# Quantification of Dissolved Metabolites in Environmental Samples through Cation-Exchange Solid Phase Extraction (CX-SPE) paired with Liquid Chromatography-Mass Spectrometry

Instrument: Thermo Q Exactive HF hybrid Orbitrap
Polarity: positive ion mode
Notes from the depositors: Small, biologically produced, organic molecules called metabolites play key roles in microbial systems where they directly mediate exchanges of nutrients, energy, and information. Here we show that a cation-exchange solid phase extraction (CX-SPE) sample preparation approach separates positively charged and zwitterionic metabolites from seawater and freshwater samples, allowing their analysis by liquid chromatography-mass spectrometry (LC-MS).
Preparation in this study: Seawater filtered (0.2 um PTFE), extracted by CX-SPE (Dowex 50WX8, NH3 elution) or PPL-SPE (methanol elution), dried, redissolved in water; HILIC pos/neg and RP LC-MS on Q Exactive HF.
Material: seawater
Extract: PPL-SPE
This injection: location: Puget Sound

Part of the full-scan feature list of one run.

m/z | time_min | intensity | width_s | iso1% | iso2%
386.181 | 7.42 | 2.4e4 | 23 | - | -
590.062 | 7.42 | 1.9e4 | 6 | - | -
193.095 | 7.44 | 1.0e5 | 113 | - | -
224.099 | 7.44 | 1.7e4 | 6 | - | -
160.097 | 7.45 | 7.6e4 | 273 | - | -
67.042 | 7.45 | 7.1e4 | 474 | - | -
139.018 | 7.45 | 3.0e4 | 48 | - | -
304.175 | 7.45 | 2.7e4 | 11 | - | -
251.103 | 7.45 | 2.7e4 | 80 | - | -
156.102 | 7.45 | 2.5e4 | 15 | - | -
180.159 | 7.45 | 2.4e4 | 6 | - | -
429.278 | 7.45 | 2.4e4 | 6 | - | -
232.062 | 7.45 | 2.2e4 | 11 | - | -
179.118 | 7.45 | 1.8e4 | 11 | - | -
424.185 | 7.47 | 7.2e4 | 346 | - | -
247.079 | 7.47 | 5.3e4 | 18 | - | -
119.090 | 7.47 | 2.8e4 | 10 | - | -
215.087 | 7.47 | 2.4e4 | 10 | - | -
371.229 | 7.47 | 2.1e4 | 10 | - | -
123.055 | 7.48 | 1.9e5 | 5 | - | -
162.103 | 7.48 | 1.8e5 | 6 | - | -
131.082 | 7.48 | 1.8e5 | 5 | - | -
102.067 | 7.48 | 1.6e5 | 4 | - | -
153.077 | 7.48 | 1.6e5 | 4 | - | -
117.066 | 7.48 | 1.5e5 | 4 | - | -
195.088 | 7.48 | 1.5e5 | 9 | - | -
94.066 | 7.48 | 1.5e5 | 4 | - | -
137.071 | 7.48 | 1.5e5 | 6 | - | -
143.082 | 7.48 | 1.4e5 | 4 | - | -
141.113 | 7.48 | 1.3e5 | 6 | - | -
137.107 | 7.48 | 1.3e5 | 6 | - | -
246.134 | 7.48 | 1.3e5 | 4 | - | -
412.390 | 7.48 | 1.2e5 | 4 | - | -
141.066 | 7.48 | 1.1e5 | 6 | - | -
243.134 | 7.48 | 1.1e5 | 6 | - | -
244.119 | 7.48 | 9.4e4 | 7 | - | -
181.072 | 7.48 | 8.9e4 | 8 | - | -
169.097 | 7.48 | 8.8e4 | 5 | - | -
167.118 | 7.48 | 5.8e4 | 8 | - | -
105.045 | 7.50 | 1.6e5 | 81 | - | -
613.245 | 7.50 | 4.1e4 | 35 | - | -
411.260 | 7.50 | 3.0e4 | 17 | - | -
318.155 | 7.50 | 2.6e4 | 18 | - | -
121.029 | 7.50 | 2.2e4 | 65 | - | -
339.621 | 7.51 | 1.1e5 | 68 | - | -
421.200 | 7.51 | 8.8e4 | 262 | - | -
256.059 | 7.51 | 5.0e4 | 67 | - | -
505.120 | 7.51 | 4.0e4 | 37 | - | -
252.138 | 7.51 | 3.9e4 | 69 | - | -
504.124 | 7.51 | 2.6e4 | 10 | - | -
431.384 | 7.51 | 2.4e4 | 11 | - | -
150.091 | 7.51 | 2.0e4 | 10 | - | -
67.030 | 7.53 | 3.3e4 | 9 | - | -
128.107 | 7.53 | 3.3e4 | 93 | - | -
449.337 | 7.53 | 3.2e4 | 128 | - | -
93.034 | 7.53 | 2.9e4 | 6 | - | -
414.176 | 7.53 | 2.3e4 | 11 | - | -
136.994 | 7.54 | 6.7e4 | 18 | - | -
210.058 | 7.54 | 3.7e4 | 107 | - | -
464.993 | 7.54 | 3.6e4 | 51 | - | -
379.172 | 7.54 | 3.1e4 | 14 | - | -
145.986 | 7.54 | 3.0e4 | 14 | - | -
250.107 | 7.54 | 2.5e4 | 55 | - | -
108.081 | 7.54 | 2.2e4 | 6 | - | -
213.094 | 7.56 | 1.6e5 | 29 | - | -
292.035 | 7.56 | 1.0e5 | 183 | - | -
503.124 | 7.56 | 9.1e4 | 59 | - | -
328.160 | 7.56 | 7.9e4 | 17 | - | -
224.092 | 7.56 | 4.8e4 | 12 | - | -
340.123 | 7.56 | 3.4e4 | 31 | - | -
382.200 | 7.56 | 3.2e4 | 31 | - | -
188.128 | 7.56 | 3.2e4 | 20 | - | -
579.688 | 7.56 | 3.0e4 | 9 | - | -
512.502 | 7.56 | 2.9e4 | 16 | - | -
521.216 | 7.56 | 2.8e4 | 46 | - | -
406.056 | 7.56 | 2.6e4 | 10 | - | -
225.123 | 7.56 | 2.4e4 | 19 | - | -
180.382 | 7.57 | 1.1e5 | 16 | 24 | -
181.644 | 7.57 | 1.0e5 | 16 | - | -
163.001 | 7.57 | 5.6e4 | 15 | - | -
180.833 | 7.57 | 3.5e4 | 13 | - | -
135.044 | 7.57 | 3.5e4 | 8 | - | -
91.095 | 7.57 | 3.2e4 | 149 | - | -
460.269 | 7.57 | 2.6e4 | 9 | - | -
252.123 | 7.57 | 2.6e4 | 35 | - | -
125.038 | 7.57 | 2.4e4 | 14 | - | -
165.988 | 7.59 | 1.7e5 | 13 | - | -
446.168 | 7.59 | 1.6e5 | 28 | - | -
115.948 | 7.59 | 1.2e5 | 16 | - | -
112.062 | 7.59 | 8.6e4 | 4 | - | -
578.274 | 7.59 | 6.9e4 | 126 | - | -
106.948 | 7.59 | 5.1e4 | 10 | - | -
135.011 | 7.59 | 4.5e4 | 17 | - | -
388.196 | 7.59 | 3.7e4 | 44 | - | -
222.113 | 7.59 | 3.4e4 | 92 | - | -
196.097 | 7.59 | 2.9e4 | 6 | - | -
193.002 | 7.59 | 2.8e4 | 19 | - | -
150.112 | 7.59 | 2.7e4 | 40 | - | -
220.133 | 7.59 | 2.4e4 | 17 | - | -
313.142 | 7.59 | 2.1e4 | 9 | - | -
312.144 | 7.59 | 2.1e4 | 7 | - | -
104.969 | 7.60 | 6.6e4 | 16 | - | -
461.139 | 7.60 | 4.8e4 | 57 | - | -
90.916 | 7.60 | 4.3e4 | 16 | - | -
202.993 | 7.60 | 4.3e4 | 15 | - | -
198.149 | 7.60 | 3.3e4 | 68 | - | -
170.118 | 7.60 | 2.7e4 | 36 | - | -
267.120 | 7.60 | 2.6e4 | 5 | - | -
523.232 | 7.60 | 2.5e4 | 7 | - | -
283.129 | 7.60 | 2.3e4 | 22 | - | -
312.040 | 7.60 | 2.2e4 | 7 | - | -
326.159 | 7.60 | 2.1e4 | 19 | - | -
372.961 | 7.60 | 2.0e4 | 8 | - | -
100.937 | 7.62 | 1.2e5 | 13 | - | -
112.062 | 7.62 | 7.9e4 | 11 | - | -
272.144 | 7.62 | 6.8e4 | 65 | - | -
438.179 | 7.62 | 4.1e4 | 92 | - | -
391.189 | 7.62 | 3.8e4 | 34 | - | -
550.709 | 7.62 | 3.6e4 | 6 | - | -
245.078 | 7.62 | 3.1e4 | 67 | - | -
136.019 | 7.62 | 2.9e4 | 14 | - | -
180.784 | 7.62 | 2.6e4 | 8 | - | -
70.041 | 7.62 | 2.5e4 | 13 | - | -
62.471 | 7.62 | 2.1e4 | 8 | - | -
447.691 | 7.62 | 1.8e4 | 10 | - | -
405.199 | 7.64 | 1.2e5 | 102 | - | -
489.045 | 7.64 | 1.1e5 | 15 | - | -
150.965 | 7.64 | 6.0e4 | 17 | - | -
615.261 | 7.64 | 5.1e4 | 104 | - | -
275.103 | 7.64 | 3.9e4 | 50 | - | -
180.830 | 7.64 | 3.8e4 | 14 | - | -
107.049 | 7.64 | 3.6e4 | 41 | - | -
657.254 | 7.64 | 3.3e4 | 9 | - | -
154.086 | 7.64 | 3.1e4 | 204 | - | -
422.202 | 7.64 | 2.8e4 | 68 | - | -
142.123 | 7.64 | 2.8e4 | 20 | - | -
131.162 | 7.64 | 2.7e4 | 12 | - | -
279.134 | 7.64 | 2.6e4 | 5 | - | -
256.155 | 7.64 | 2.6e4 | 6 | - | -
294.032 | 7.65 | 4.3e4 | 162 | - | -
227.590 | 7.65 | 4.1e4 | 28 | - | -
722.509 | 7.65 | 3.9e4 | 103 | - | -
186.185 | 7.65 | 3.7e4 | 94 | - | -
226.053 | 7.65 | 3.6e4 | 62 | - | -
302.305 | 7.65 | 3.2e4 | 44 | - | -
209.154 | 7.65 | 3.1e4 | 16 | - | -
280.154 | 7.65 | 2.5e4 | 9 | - | -
394.189 | 7.65 | 2.4e4 | 18 | - | -
120.081 | 7.65 | 2.2e4 | 6 | - | -
366.211 | 7.65 | 2.0e4 | 7 | - | -
447.159 | 7.67 | 8.0e4 | 72 | - | -
286.249 | 7.67 | 4.3e4 | 198 | - | -
371.229 | 7.67 | 3.2e4 | 15 | - | -
466.990 | 7.67 | 2.7e4 | 35 | - | -
330.154 | 7.67 | 2.5e4 | 16 | - | -
266.139 | 7.67 | 2.5e4 | 13 | - | -
416.214 | 7.67 | 2.5e4 | 12 | - | -
144.081 | 7.67 | 2.3e4 | 7 | - | -
318.300 | 7.67 | 2.1e4 | 9 | - | -
176.093 | 7.68 | 1.9e5 | 7 | - | -
123.092 | 7.68 | 1.9e5 | 4 | - | -
134.071 | 7.68 | 1.8e5 | 4 | - | -
204.124 | 7.68 | 1.8e5 | 5 | - | -
108.056 | 7.68 | 1.8e5 | 5 | - | -
189.113 | 7.68 | 1.8e5 | 4 | - | -
96.056 | 7.68 | 1.7e5 | 8 | - | -
188.093 | 7.68 | 1.6e5 | 6 | - | -
100.051 | 7.68 | 1.3e5 | 6 | - | -
153.102 | 7.68 | 1.3e5 | 6 | - | -
89.071 | 7.68 | 1.3e5 | 4 | - | -
187.127 | 7.68 | 1.3e5 | 140 | - | -
143.082 | 7.68 | 1.3e5 | 4 | - | -
123.055 | 7.68 | 1.2e5 | 4 | - | -
243.135 | 7.68 | 1.2e5 | 5 | - | -
135.067 | 7.68 | 1.2e5 | 9 | - | -
153.077 | 7.68 | 1.1e5 | 5 | - | -
162.103 | 7.68 | 1.1e5 | 6 | - | -
107.061 | 7.68 | 1.1e5 | 5 | - | -
212.033 | 7.68 | 1.0e5 | 172 | - | -
273.146 | 7.68 | 1.0e5 | 6 | - | -
137.071 | 7.68 | 9.4e4 | 6 | - | -
121.076 | 7.68 | 9.2e4 | 6 | - | -
195.088 | 7.68 | 9.2e4 | 4 | - | -
151.087 | 7.68 | 9.1e4 | 4 | - | -
244.119 | 7.68 | 7.9e4 | 3 | - | -
160.108 | 7.68 | 7.6e4 | 5 | - | -
120.056 | 7.68 | 7.6e4 | 4 | - | -
130.061 | 7.68 | 5.8e4 | 6 | - | -
80.948 | 7.68 | 5.5e4 | 190 | - | -
187.120 | 7.68 | 5.4e4 | 6 | - | -
262.143 | 7.68 | 5.3e4 | 8 | - | -
297.159 | 7.68 | 4.5e4 | 3 | - | -
167.082 | 7.68 | 4.5e4 | 21 | - | -
299.160 | 7.68 | 4.1e4 | 55 | - | -
84.081 | 7.68 | 4.0e4 | 12 | - | -
445.667 | 7.70 | 4.6e4 | 13 | - | -
439.211 | 7.70 | 4.3e4 | 239 | - | -
410.182 | 7.70 | 3.8e4 | 78 | - | -
216.095 | 7.70 | 2.7e4 | 12 | - | -
216.066 | 7.70 | 2.3e4 | 13 | - | -
